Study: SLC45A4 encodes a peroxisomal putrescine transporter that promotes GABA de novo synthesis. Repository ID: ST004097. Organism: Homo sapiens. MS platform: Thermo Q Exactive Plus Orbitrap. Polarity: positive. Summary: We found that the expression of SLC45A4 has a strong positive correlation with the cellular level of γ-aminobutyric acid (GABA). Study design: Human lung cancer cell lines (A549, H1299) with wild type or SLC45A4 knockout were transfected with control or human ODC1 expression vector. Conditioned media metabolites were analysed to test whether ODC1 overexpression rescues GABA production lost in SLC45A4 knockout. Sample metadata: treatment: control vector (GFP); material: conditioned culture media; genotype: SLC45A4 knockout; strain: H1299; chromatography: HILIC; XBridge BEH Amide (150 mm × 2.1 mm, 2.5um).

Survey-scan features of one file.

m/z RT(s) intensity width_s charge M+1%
453.168 73 6.3e4 4 - -
614.484 73 6.1e4 5 - -
540.374 73 6.0e4 3 - -
414.321 73 5.6e4 3 - -
642.480 73 5.4e4 3 - -
352.306 73 5.3e4 5 - -
554.427 73 4.9e4 3 - -
730.532 73 4.7e4 4 - -
225.149 73 4.6e4 2 - -
796.542 73 1.8e5 5 1 49
424.364 73 1.7e5 7 - -
746.527 73 1.4e5 5 1 39
334.339 73 1.0e5 5 - -
526.432 73 1.0e5 7 - -
840.569 73 9.7e4 5 - -
698.469 73 8.9e4 4 - -
590.427 73 8.1e4 4 - -
834.579 73 6.7e4 4 - -
399.271 73 5.5e4 4 - -
376.306 73 4.6e4 3 - -
468.317 74 9.3e4 5 - -
786.522 74 8.8e4 5 - -
678.478 74 6.4e4 3 - -
368.425 74 1.3e5 8 - -
874.574 74 6.1e4 5 - -
490.330 74 1.1e5 4 - -
830.548 74 9.4e4 5 - -
790.553 74 9.4e4 5 - -
512.344 74 9.1e4 5 - -
362.370 74 6.3e4 4 - -
841.571 74 5.3e4 3 - -
254.124 74 4.6e4 5 - -
340.394 75 5.6e4 4 - -
614.939 75 2.7e5 2 - -
535.884 75 1.9e5 2 - -
256.014 75 7.2e4 2 - -
250.178 75 6.7e4 5 - -
312.363 76 2.5e5 5 1 28
209.129 76 4.5e4 4 - -
284.331 76 2.0e5 5 1 19
